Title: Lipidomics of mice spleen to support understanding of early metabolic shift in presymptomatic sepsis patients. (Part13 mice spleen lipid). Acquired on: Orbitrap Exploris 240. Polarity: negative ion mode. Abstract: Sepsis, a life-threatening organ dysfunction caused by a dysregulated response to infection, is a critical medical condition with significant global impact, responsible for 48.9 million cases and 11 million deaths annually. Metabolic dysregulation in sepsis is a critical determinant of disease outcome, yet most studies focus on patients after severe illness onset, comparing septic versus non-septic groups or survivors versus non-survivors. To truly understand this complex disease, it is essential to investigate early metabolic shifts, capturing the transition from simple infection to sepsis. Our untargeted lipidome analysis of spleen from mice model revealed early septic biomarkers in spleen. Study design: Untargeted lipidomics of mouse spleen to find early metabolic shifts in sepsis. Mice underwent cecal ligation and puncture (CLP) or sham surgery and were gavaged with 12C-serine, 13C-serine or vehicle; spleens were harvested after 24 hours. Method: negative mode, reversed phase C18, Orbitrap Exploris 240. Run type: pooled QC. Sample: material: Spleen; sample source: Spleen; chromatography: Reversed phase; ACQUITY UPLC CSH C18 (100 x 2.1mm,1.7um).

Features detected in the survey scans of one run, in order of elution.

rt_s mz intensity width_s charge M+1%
633 1153.129 3.0e5 6 - -
634 742.539 1.4e6 17 - -
634 964.484 1.0e6 11 - -
634 1138.245 6.0e5 12 - -
634 1026.440 5.6e5 6 - -
634 1043.175 5.5e5 15 - -
634 824.497 4.3e5 13 - -
634 1070.145 2.9e5 8 - -
634 886.483 2.8e5 6 - -
635 1140.241 5.8e5 8 - -
635 952.233 4.3e5 16 - -
635 864.505 4.1e5 12 - -
635 898.503 3.0e5 11 - -
635 850.500 3.0e5 9 - -
636 957.121 3.8e5 10 - -
636 1177.161 3.1e5 6 - -
636 877.214 2.9e5 14 1 82
636 851.511 2.8e5 6 - -
636 1028.170 1.5e6 10 - -
636 1137.247 6.3e5 10 - -
636 743.542 6.1e5 15 - -
636 801.126 5.5e5 8 - -
636 891.176 5.3e5 8 1 90
636 951.232 4.1e5 16 - -
636 1177.173 4.1e5 13 - -
636 1168.118 3.8e5 21 - -
636 594.123 3.1e5 20 - -
637 1026.366 7.3e5 3 1 98
637 1025.363 6.8e5 4 - -
638 641.107 1.3e6 8 1 45
638 953.231 3.2e5 16 1 66
640 1176.163 4.5e5 20 - -
640 802.127 4.1e5 10 - -
640 1175.166 3.8e5 11 - -
640 945.181 3.4e5 9 1 65
640 944.185 2.8e5 6 - -
640 1124.170 2.7e6 25 1 105
640 792.553 2.6e6 10 1 55
641 1100.214 1.3e6 24 - -
642 1011.201 2.2e6 10 1 87
